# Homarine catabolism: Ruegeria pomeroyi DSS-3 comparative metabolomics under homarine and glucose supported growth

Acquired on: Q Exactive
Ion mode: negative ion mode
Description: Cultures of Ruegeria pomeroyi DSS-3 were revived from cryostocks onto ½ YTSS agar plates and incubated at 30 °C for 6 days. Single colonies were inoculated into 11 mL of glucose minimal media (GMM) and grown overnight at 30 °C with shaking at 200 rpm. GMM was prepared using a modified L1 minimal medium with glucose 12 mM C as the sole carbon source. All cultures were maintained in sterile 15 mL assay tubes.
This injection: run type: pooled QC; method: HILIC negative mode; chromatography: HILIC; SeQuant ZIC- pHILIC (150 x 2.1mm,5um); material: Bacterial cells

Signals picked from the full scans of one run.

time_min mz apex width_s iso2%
18.37 81.0445 2.9e5 2 -
18.37 92.0241 1.9e5 13 -
18.37 61.0166 8.7e4 1 -
18.37 107.0431 8.1e4 14 -
18.38 132.0555 2.9e5 24 -
18.38 136.0505 1.6e5 6 -
18.38 122.0347 1.6e5 14 -
18.38 120.0555 1.5e5 17 -
18.38 121.0395 6.9e4 8 -
18.38 147.0665 6.6e4 19 -
18.41 61.0166 7.6e4 1 -
18.43 61.0163 9.5e4 1 -
18.43 101.0595 7.1e4 13 -
18.43 99.9245 1.4e5 98 -
18.43 117.9274 1.0e5 278 -
18.48 122.0347 1.5e5 1 -
18.48 61.0166 1.5e5 1 -
18.49 61.0168 1.4e5 2 -
18.50 122.0347 1.4e5 4 -
18.50 137.0345 6.7e4 35 -
18.50 81.0445 3.0e5 10 -
18.50 121.0507 1.2e5 9 -
18.55 143.9145 1.5e5 275 -
18.56 61.0165 1.3e5 1 -
18.57 109.0758 1.1e5 269 -
18.59 122.0347 1.3e5 4 -
18.59 66.0084 9.0e4 1 -
18.59 138.0661 6.6e4 13 -
18.61 61.0164 8.8e4 2 -
18.61 96.9588 2.5e5 5 -
18.67 61.0175 8.3e4 1 -
18.67 61.0168 1.6e5 5 -
18.70 122.0348 1.2e5 2 -
18.73 61.0163 6.1e4 2 -
18.74 91.0288 2.7e5 23 -
18.74 96.9588 2.6e5 13 -
18.75 109.0394 4.0e5 1 -
18.76 61.0166 1.4e5 2 -
18.77 81.0445 3.1e5 20 -
18.77 134.0348 1.4e5 4 -
18.77 121.0394 7.4e4 1 -
18.80 97.0394 7.6e4 42 -
18.84 61.0169 1.2e5 4 -
18.85 101.0595 7.3e4 15 -
18.87 98.0234 1.3e5 104 -
18.87 90.0085 6.1e4 16 -
18.88 101.0231 6.5e4 46 -
18.88 61.0168 1.1e5 1 -
18.89 105.0445 1.4e5 29 -
18.95 61.0171 1.0e5 1 -
18.96 86.0234 1.6e5 31 -
18.96 108.0190 8.3e4 3 -
18.96 81.0445 3.2e5 17 -
18.96 91.0289 3.1e5 16 -
18.96 82.0285 2.0e5 44 -
18.96 136.0505 1.7e5 12 -
18.96 61.0173 6.8e4 2 -
18.98 61.0007 8.0e4 42 -
19.02 92.0241 1.9e5 33 -
19.04 61.0164 9.3e4 2 -
19.08 61.0170 9.5e4 3 -
19.10 90.9700 3.3e5 70 -
19.11 122.0347 1.1e5 3 -
19.13 198.9535 9.5e4 169 -
19.13 61.0164 7.4e4 1 -
19.13 122.0347 1.5e5 9 -
19.13 121.0507 1.2e5 39 -
19.14 258.9208 9.0e4 167 -
19.15 92.0492 6.1e4 49 -
19.16 91.0288 2.6e5 4 -
19.16 61.0167 7.9e4 2 -
19.16 108.0190 7.6e4 8 -
19.17 61.0171 7.6e4 1 -
19.22 61.0166 1.3e5 2 -
19.23 96.9588 2.8e5 36 -
19.23 61.0171 9.9e4 2 -
19.24 61.0166 1.4e5 2 -
19.27 91.0289 3.5e5 26 -
19.27 81.0445 3.2e5 5 -
19.27 148.0506 2.5e5 63 -
19.27 136.0505 2.1e5 14 -
19.27 134.0348 1.7e5 39 -
19.27 105.0445 1.6e5 55 -
19.27 123.0552 1.5e5 109 -
19.27 98.0235 1.5e5 12 -
19.27 150.0662 1.4e5 96 -
19.27 121.0507 1.4e5 7 -
19.27 133.0508 1.3e5 25 -
19.27 108.0190 9.5e4 43 -
19.27 149.0458 8.6e4 21 -
19.27 163.0615 1.5e5 21 -
19.27 90.0085 8.0e4 3 -
19.28 128.0341 9.7e4 216 -
19.29 120.0555 1.7e5 20 -
19.29 118.0398 1.2e5 8 -
19.29 61.0164 1.0e5 2 -
19.29 90.9700 3.2e5 4 -
19.31 81.0445 3.1e5 2 -
19.32 68.0129 2.1e5 26 -
19.32 61.0167 1.9e5 2 -
19.33 95.0238 1.1e5 20 -
19.34 61.0006 7.4e4 12 -
19.34 61.0169 2.2e5 2 -
19.35 101.0595 7.4e4 78 -
19.37 61.0165 1.9e5 2 -
19.38 61.0173 1.6e5 3 -
19.41 120.0555 1.5e5 3 -
19.41 101.0231 6.6e4 26 -
19.45 81.0445 3.1e5 17 -
19.49 95.0238 1.0e5 20 -
19.49 66.0084 1.2e5 15 -
19.51 61.0166 2.1e5 2 -
19.52 122.0347 2.0e5 5 -
19.52 120.0555 1.6e5 12 -
19.52 133.0396 6.2e4 11 -
19.54 121.0507 1.4e5 18 -
19.54 137.0345 7.1e4 39 -
19.56 61.0167 1.4e5 2 -
19.62 61.0169 1.2e5 3 -
19.65 91.0288 3.4e5 1 -
19.65 68.0129 2.0e5 11 -
19.68 96.9588 2.2e5 32 -
19.68 61.0166 1.2e5 1 -
19.71 81.0445 3.1e5 6 -
19.71 98.0235 1.6e5 39 -
19.73 138.0661 9.0e4 3 -
19.74 101.0231 6.8e4 24 -
19.75 61.0162 8.4e4 2 -
19.76 118.0398 1.4e5 96 -
19.76 134.0348 1.4e5 3 -
19.76 94.9917 1.2e5 63 -
19.76 61.0166 2.0e5 1 -
19.77 61.0171 1.5e5 1 -
19.78 61.0169 1.9e5 1 -
19.83 61.0167 8.8e4 1 -
19.86 121.0507 1.5e5 10 -
19.86 82.0398 1.4e5 76 -
19.86 61.0168 1.5e5 2 -
19.87 61.0171 1.2e5 5 -
19.88 122.0348 2.1e5 15 -
19.88 123.0552 1.5e5 59 -
19.88 99.0187 9.2e4 83 -
19.89 136.0505 2.0e5 28 -
19.89 125.0344 9.1e4 18 -
19.89 111.0551 8.6e4 76 -
19.91 61.0165 8.6e4 3 -
19.98 61.0168 7.0e4 1 -
20.00 61.0161 6.4e4 1 -
20.01 61.0167 1.1e5 1 -
20.05 90.9700 3.7e5 57 -
20.06 105.0445 1.9e5 32 -
20.07 114.0184 6.4e4 99 -
20.08 61.0165 1.3e5 2 -
20.09 61.0171 1.1e5 2 -
20.09 92.0493 6.7e4 85 -
20.11 101.0231 8.2e4 29 -
20.11 88.0027 6.6e4 49 -
20.13 100.9843 9.2e4 153 -
20.15 122.0347 2.5e5 24 -
20.15 136.0505 2.5e5 28 -
20.15 120.0555 2.0e5 34 -
20.15 121.0507 1.8e5 50 -
20.15 107.0238 1.7e5 43 -
20.15 66.0085 1.6e5 2 -
20.15 97.0394 1.2e5 10 -
20.15 138.0662 8.8e4 45 -
20.15 149.0458 8.4e4 17 -
20.15 113.0344 7.9e4 20 -
20.15 161.0458 7.3e4 14 -
20.16 96.9588 2.0e5 13 -
20.18 101.0595 7.8e4 13 -
20.19 61.0165 9.7e4 1 -
20.21 80.9639 1.5e5 239 -
20.21 214.0800 8.7e4 191 -
20.23 61.0165 1.7e5 1 -
20.25 61.0170 1.9e5 1 -
20.26 81.0445 3.3e5 52 -
20.26 82.0285 2.5e5 115 -
20.26 92.0241 2.4e5 36 -
20.26 95.0238 1.5e5 98 -
20.27 61.0006 9.5e4 13 -
20.30 61.0171 1.9e5 2 -
20.31 92.0241 2.1e5 5 -
20.31 86.0234 1.6e5 108 -
20.32 61.0171 1.4e5 3 -
20.34 91.0289 3.7e5 15 -
20.34 120.0555 1.8e5 16 -
20.39 122.0347 1.7e5 2 -
20.39 61.0169 1.1e5 3 -
20.40 61.0164 8.4e4 1 -
20.42 101.0595 7.4e4 11 -
20.46 122.0347 2.1e5 5 -
20.48 61.0165 9.5e4 2 -
20.49 98.0234 1.7e5 25 -
20.49 97.0394 9.1e4 16 -
20.49 61.0170 8.3e4 4 -
20.51 122.0347 1.8e5 5 -
20.53 88.0027 6.1e4 3 -
20.58 88.0027 6.2e4 2 -
20.58 183.1118 2.4e5 27 -
20.60 122.0347 1.4e5 2 -
20.63 68.0129 2.2e5 17 -
20.63 122.0348 2.1e5 4 -
20.66 97.0394 9.1e4 8 -
20.67 112.9843 1.8e5 20 -
20.69 122.0347 2.0e5 23 -
20.69 120.0555 1.9e5 38 -
20.69 105.0445 1.5e5 10 -
20.69 99.9245 1.5e5 220 -
20.69 118.9408 6.6e4 1 -
20.69 109.0758 8.7e4 70 -
20.71 81.0445 3.0e5 10 -
20.71 68.0129 2.4e5 22 -
20.71 61.0167 1.1e5 1 -
20.75 61.0173 9.9e4 1 -
20.75 143.1066 8.4e4 181 -
20.75 61.0165 1.6e5 1 -
20.75 98.0234 1.5e5 21 -
20.76 87.0438 7.4e4 273 -
20.77 105.0445 1.4e5 7 -
20.78 96.9588 1.8e5 4 -
20.80 61.0168 1.1e5 2 -
20.81 97.0394 8.6e4 11 -
20.82 61.0168 1.3e5 1 -
20.84 86.0234 1.4e5 3 -
20.87 91.0288 3.0e5 10 -
20.87 81.0445 2.8e5 1 -
20.90 61.0167 8.9e4 3 -
20.92 81.0445 2.6e5 5 -
20.95 61.0165 1.0e5 1 -
20.98 61.0167 1.8e5 2 -
20.99 91.0288 3.1e5 7 -
20.99 97.0394 7.9e4 10 -
21.05 94.9917 1.9e5 50 -
21.05 61.0166 1.2e5 2 -
21.05 61.0174 8.7e4 2 -
21.10 120.0554 1.5e5 2 -
21.10 86.0234 1.5e5 15 -
21.14 81.0445 3.3e5 76 -
21.14 122.0347 2.1e5 5 -
21.14 113.0344 7.0e4 38 -
21.15 112.9843 1.8e5 23 -
21.16 123.0551 1.5e5 50 -
21.17 108.0190 1.1e5 60 -
21.17 61.0165 8.7e4 2 -
21.17 68.0129 2.6e5 14 -
21.17 98.0234 1.8e5 51 -
21.17 86.0234 1.6e5 6 -
21.17 105.0445 1.6e5 23 -
21.18 61.0168 1.2e5 2 -
21.18 61.0006 7.9e4 7 -
21.25 88.0027 6.4e4 60 -
21.26 96.9588 1.7e5 13 -
21.28 65.0132 2.1e5 56 -
21.28 86.0234 1.7e5 35 -
21.28 107.0238 1.4e5 22 -
21.28 111.0187 7.9e4 40 -
21.29 61.0166 1.3e5 2 -
21.30 101.0231 8.0e4 89 -
21.31 91.0288 3.6e5 19 -
21.31 122.0347 2.4e5 7 -
21.31 134.0348 1.9e5 15 -
21.31 118.0398 1.4e5 26 -
21.31 61.0168 1.1e5 2 -
21.31 107.0431 1.1e5 95 -
21.31 144.0556 6.0e4 14 -
21.31 101.0595 8.0e4 68 -
21.36 61.0168 1.1e5 1 -
21.37 61.0172 6.6e4 3 -
21.39 91.0288 3.1e5 2 -
21.39 122.0347 1.7e5 3 -
21.44 91.0288 3.3e5 9 -
21.44 136.0505 2.3e5 23 -
21.44 122.0347 2.1e5 10 -
21.45 68.0129 2.6e5 9 -
21.45 94.9920 1.8e5 2 -
21.45 156.9073 1.1e5 55 -
21.46 61.0163 1.1e5 2 -
21.47 61.0169 1.7e5 3 -
21.50 61.0171 1.0e5 1 -
21.53 61.0169 1.1e5 1 -
21.54 96.9588 2.1e5 30 -
21.60 94.9917 2.2e5 9 -
21.60 61.0006 8.4e4 12 -
21.61 91.0288 3.5e5 7 -
21.61 94.9920 2.0e5 2 -
21.61 61.0169 9.2e4 2 -
21.61 88.0027 6.5e4 9 -
21.61 122.0347 2.0e5 6 -
21.63 61.0172 9.6e4 1 -
21.68 110.0347 1.4e5 111 -
21.71 61.0165 1.7e5 2 -
21.71 154.9463 6.0e4 105 -
21.73 61.0168 1.6e5 2 -
21.73 125.0344 1.0e5 41 -
21.74 91.0288 3.9e5 16 -
21.74 68.0129 2.8e5 20 -
21.74 122.0347 2.2e5 13 -
21.78 61.0166 9.7e4 2 -
21.82 61.0168 8.3e4 3 -
21.84 139.0502 6.0e4 59 -
21.86 61.0169 8.5e4 4 -
21.88 61.0166 7.0e4 1 -
21.88 122.0347 1.5e5 1 -
21.90 96.9761 8.7e4 154 -
21.91 61.0169 7.2e4 2 -
21.93 94.9921 1.8e5 1 -
21.95 91.0288 3.3e5 2 -
21.95 134.0348 1.8e5 32 -
21.96 61.0161 8.9e4 2 -
21.97 122.0347 1.7e5 1 -
21.98 94.9917 2.3e5 13 -
21.99 61.0167 8.0e4 2 -
22.00 122.0347 1.8e5 2 -
22.00 91.0288 3.3e5 2 -
22.00 214.0801 8.3e4 152 -
22.04 61.0167 7.5e4 4 -
22.04 91.0288 3.8e5 15 -
22.04 86.0234 1.9e5 8 -
22.04 120.0555 1.9e5 57 -
22.04 88.0027 6.3e4 42 -
22.06 96.9588 2.0e5 29 -
22.06 146.9649 1.0e5 108 -
22.06 68.0129 2.8e5 21 -
22.07 98.0234 1.8e5 12 -
22.09 61.0166 1.5e5 1 -
22.10 61.0171 1.2e5 3 -
22.11 61.0164 1.0e5 1 -
22.12 107.0431 9.2e4 7 -
22.15 101.0595 8.8e4 48 -
22.16 122.0347 2.3e5 5 -
22.17 100.9843 1.1e5 88 -
22.21 61.0167 1.2e5 2 -
22.22 61.0173 7.5e4 2 -
22.23 61.0168 1.6e5 1 -
22.23 68.0129 2.7e5 5 -
22.23 122.0347 2.3e5 5 -
22.23 98.0234 1.9e5 28 -
22.23 134.0348 1.8e5 14 -
22.23 125.0344 1.2e5 13 -
22.23 138.0661 8.5e4 105 -
22.23 113.0344 7.5e4 31 -
22.24 108.0190 1.1e5 28 -
22.24 94.9921 1.9e5 2 -
22.26 91.0288 3.7e5 1 -
22.27 81.0445 3.3e5 12 -
22.29 61.0165 1.1e5 2 -
22.30 61.0169 1.0e5 2 -
22.32 122.0347 1.9e5 2 -
22.33 61.0169 9.0e4 1 -
22.34 94.9920 2.2e5 2 -
22.36 76.9687 2.0e5 108 -
22.36 122.0347 1.9e5 3 -
22.38 91.0288 3.5e5 8 -
22.38 61.0172 9.1e4 4 -
22.39 61.0165 1.2e5 2 -
22.44 61.0171 1.1e5 2 -
22.44 100.9843 9.7e4 3 -
22.44 61.0167 1.6e5 2 -
22.49 94.9920 2.3e5 2 -
22.52 61.0165 1.4e5 2 -
22.53 61.0169 2.1e5 2 -
22.53 61.0172 1.2e5 2 -
22.56 91.0288 4.0e5 17 -
22.56 68.0129 3.5e5 14 -
22.56 81.0445 3.2e5 22 -
22.56 136.0505 2.5e5 57 -
22.56 107.0238 1.7e5 35 -
22.56 101.0231 8.6e4 51 -
22.56 152.0455 6.6e4 8 -
22.56 98.0347 6.1e4 12 -
22.56 139.0502 5.9e4 35 -
22.57 96.9588 3.9e5 2 -
22.57 122.0347 2.3e5 4 -
22.57 146.9649 1.0e5 51 -
22.57 118.9408 6.5e4 2 -
22.57 140.0454 6.0e4 7 -
22.59 61.0167 1.3e5 1 -
22.61 94.9920 2.4e5 2 -
22.61 121.0507 1.6e5 106 -
22.61 88.0391 6.2e4 44 -
22.62 61.0164 1.2e5 1 -
22.63 61.0006 7.7e4 13 -
22.65 61.0165 1.7e5 3 -
22.67 122.0347 2.4e5 5 -
22.67 113.0344 8.2e4 16 -
22.67 61.0168 1.3e5 2 -
22.71 122.9663 6.4e4 156 -
22.73 122.0347 2.2e5 4 -
22.73 61.0165 1.5e5 1 -
22.75 61.0170 1.7e5 4 -
22.75 122.0347 2.3e5 3 -
22.77 61.0163 1.1e5 1 -
22.78 68.0129 3.5e5 5 -
22.78 122.0347 2.5e5 2 -
22.78 95.0238 1.7e5 54 -
22.78 107.0238 1.6e5 4 -
22.81 61.0006 8.6e4 23 -
22.82 125.0344 1.4e5 15 -
22.82 122.0347 2.8e5 2 -
